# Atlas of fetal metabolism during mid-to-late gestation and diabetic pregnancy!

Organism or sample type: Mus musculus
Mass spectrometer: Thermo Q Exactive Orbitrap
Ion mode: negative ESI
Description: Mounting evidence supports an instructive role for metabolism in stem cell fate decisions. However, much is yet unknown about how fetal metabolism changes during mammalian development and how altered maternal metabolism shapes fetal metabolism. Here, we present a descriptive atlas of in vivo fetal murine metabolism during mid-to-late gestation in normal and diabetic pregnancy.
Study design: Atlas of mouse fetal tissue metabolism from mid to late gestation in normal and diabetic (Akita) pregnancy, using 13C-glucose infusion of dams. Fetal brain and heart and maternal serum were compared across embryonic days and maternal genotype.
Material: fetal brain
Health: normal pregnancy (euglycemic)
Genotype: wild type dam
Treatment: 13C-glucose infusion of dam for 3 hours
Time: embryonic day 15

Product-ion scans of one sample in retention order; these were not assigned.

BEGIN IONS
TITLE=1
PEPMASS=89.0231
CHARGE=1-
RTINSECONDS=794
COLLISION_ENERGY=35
74.9893 100
59.0124 22
75.9608 12
72.9917 11
73.0215 7
52.0397 7
END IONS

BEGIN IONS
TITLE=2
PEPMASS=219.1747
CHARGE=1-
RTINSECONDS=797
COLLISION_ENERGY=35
219.1747 100
78.9575 1
END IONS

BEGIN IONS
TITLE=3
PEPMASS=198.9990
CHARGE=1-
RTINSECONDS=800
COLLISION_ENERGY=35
128.9955 100
68.9944 25
58.9925 22
146.9862 15
154.9583 6
176.9407 5
78.9575 4
180.9422 3
130.9913 2
129.0354 2
END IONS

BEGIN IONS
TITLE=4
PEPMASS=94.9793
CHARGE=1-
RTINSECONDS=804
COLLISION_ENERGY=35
76.9686 100
94.9792 59
END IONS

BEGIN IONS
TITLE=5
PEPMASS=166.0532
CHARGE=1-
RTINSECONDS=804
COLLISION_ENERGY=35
166.0531 100
79.9559 35
68.9944 11
122.9661 7
80.9637 3
140.9766 3
60.9917 2
122.0315 1
END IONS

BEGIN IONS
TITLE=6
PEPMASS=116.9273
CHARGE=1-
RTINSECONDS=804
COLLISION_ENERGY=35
116.9272 100
99.9243 15
60.9917 10
72.9683 5
73.0280 4
74.9922 2
90.9700 1
59.0124 1
99.0079 1
END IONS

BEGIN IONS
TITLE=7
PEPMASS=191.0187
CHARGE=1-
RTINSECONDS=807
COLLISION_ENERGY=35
87.0074 100
111.0075 96
85.0281 36
112.0109 18
164.9380 8
71.0126 6
129.0177 6
57.0333 5
191.0193 5
88.0105 4
90.9705 4
115.0086 3
83.0125 3
81.0050 3
END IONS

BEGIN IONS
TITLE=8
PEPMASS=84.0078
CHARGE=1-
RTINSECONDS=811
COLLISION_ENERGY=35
63.0754 100
51.8615 88
68.0403 87
66.8980 86
66.2856 82
END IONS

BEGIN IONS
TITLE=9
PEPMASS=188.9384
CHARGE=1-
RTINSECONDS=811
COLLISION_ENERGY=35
188.9382 100
56.9945 72
148.9609 18
114.9635 17
59.9838 14
182.1468 4
58.0478 4
55.9102 3
END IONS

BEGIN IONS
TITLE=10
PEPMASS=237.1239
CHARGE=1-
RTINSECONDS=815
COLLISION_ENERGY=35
237.1240 100
166.0531 18
193.1340 15
78.9578 6
218.9096 6
81.9764 4
79.0507 3
70.0423 2
99.9376 2
END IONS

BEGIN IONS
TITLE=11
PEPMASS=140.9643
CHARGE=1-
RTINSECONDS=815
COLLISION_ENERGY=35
74.9924 100
75.9931 8
140.9646 3
56.9944 2
END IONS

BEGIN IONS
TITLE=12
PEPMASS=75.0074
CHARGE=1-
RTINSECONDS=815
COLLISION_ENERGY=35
75.0073 100
72.9918 3
62.4984 3
59.4469 3
56.3316 3
END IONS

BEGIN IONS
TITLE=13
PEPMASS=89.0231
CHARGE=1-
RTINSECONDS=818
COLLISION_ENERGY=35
74.9894 100
59.0125 17
75.9608 11
70.8967 6
END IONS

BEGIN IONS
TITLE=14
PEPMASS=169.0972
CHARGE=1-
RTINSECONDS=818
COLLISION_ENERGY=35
169.0969 100
125.0963 9
153.0909 8
163.2016 8
71.0126 8
97.9564 7
65.9574 7
END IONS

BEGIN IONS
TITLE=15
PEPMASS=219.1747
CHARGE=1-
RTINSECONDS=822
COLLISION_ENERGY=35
219.1747 100
78.9575 1
END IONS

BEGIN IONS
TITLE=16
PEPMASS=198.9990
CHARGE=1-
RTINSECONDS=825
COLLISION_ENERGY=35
128.9956 100
68.9944 27
58.9925 20
146.9864 14
154.9585 7
176.9416 4
180.9424 3
78.9577 3
130.9917 2
180.9561 2
END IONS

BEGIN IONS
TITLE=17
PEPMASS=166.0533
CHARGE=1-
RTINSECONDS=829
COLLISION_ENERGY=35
166.0531 100
79.9559 35
68.9944 13
122.9662 6
80.9637 3
140.9768 3
60.9917 2
122.0312 1
END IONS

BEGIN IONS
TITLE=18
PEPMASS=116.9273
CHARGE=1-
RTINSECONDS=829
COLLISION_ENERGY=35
116.9272 100
99.9244 16
60.9917 11
73.0281 5
72.9684 4
74.9923 2
59.0124 1
END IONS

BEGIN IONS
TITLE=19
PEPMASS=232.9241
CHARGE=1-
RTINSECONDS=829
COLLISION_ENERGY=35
214.9127 100
232.9242 66
210.9176 6
83.0485 5
78.9573 5
125.0100 3
127.9349 3
END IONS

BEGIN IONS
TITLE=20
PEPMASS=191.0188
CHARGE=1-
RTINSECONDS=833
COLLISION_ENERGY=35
111.0073 100
87.0074 90
85.0280 31
112.0107 15
164.9381 15
129.0181 13
191.0183 9
57.0330 9
168.9597 6
71.0125 5
164.8915 5
186.0138 4
59.0128 4
83.0124 4
101.0229 4
144.1272 3
76.9136 3
56.9198 3
END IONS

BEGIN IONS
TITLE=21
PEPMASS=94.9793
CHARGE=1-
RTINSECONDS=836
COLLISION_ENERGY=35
76.9686 100
94.9792 61
END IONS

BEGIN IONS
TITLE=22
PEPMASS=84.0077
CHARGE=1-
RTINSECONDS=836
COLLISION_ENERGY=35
50.1772 100
END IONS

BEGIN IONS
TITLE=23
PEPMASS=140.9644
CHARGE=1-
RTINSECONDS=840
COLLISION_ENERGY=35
74.9924 100
75.9931 9
56.9944 4
140.9647 3
78.9576 2
END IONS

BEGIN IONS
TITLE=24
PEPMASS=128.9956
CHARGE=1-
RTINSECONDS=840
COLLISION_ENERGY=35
128.9955 100
58.9925 81
68.9944 65
85.0281 7
85.0649 3
59.0127 3
55.0049 2
53.9264 2
55.9737 2
END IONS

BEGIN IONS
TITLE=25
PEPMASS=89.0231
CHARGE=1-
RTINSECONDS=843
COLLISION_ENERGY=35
74.9893 100
59.0125 16
75.9609 12
72.9917 12
74.9485 6
64.9462 6
END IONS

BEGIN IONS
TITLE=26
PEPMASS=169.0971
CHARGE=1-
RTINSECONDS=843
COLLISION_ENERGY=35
169.0972 100
78.9576 42
150.9367 14
149.0331 10
END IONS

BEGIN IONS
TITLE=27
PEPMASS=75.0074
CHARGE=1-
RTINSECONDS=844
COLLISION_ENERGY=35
75.0074 100
72.9917 4
50.3689 4
73.0280 3
56.3777 3
68.7903 3
56.7841 3
55.0447 3
67.1499 3
61.0769 3
54.5818 2
END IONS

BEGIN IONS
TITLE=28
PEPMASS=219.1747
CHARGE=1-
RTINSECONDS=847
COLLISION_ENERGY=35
219.1748 100
78.9576 1
END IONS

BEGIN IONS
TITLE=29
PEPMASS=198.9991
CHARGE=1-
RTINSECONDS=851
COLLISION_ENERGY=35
128.9955 100
68.9944 25
58.9925 20
146.9862 14
154.9588 5
176.9413 3
78.9575 3
130.9908 2
END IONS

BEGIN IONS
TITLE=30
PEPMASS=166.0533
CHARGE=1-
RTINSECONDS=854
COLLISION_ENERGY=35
166.0531 100
79.9559 35
68.9943 11
122.9662 6
140.9768 3
80.9637 3
60.9916 2
122.0315 1
END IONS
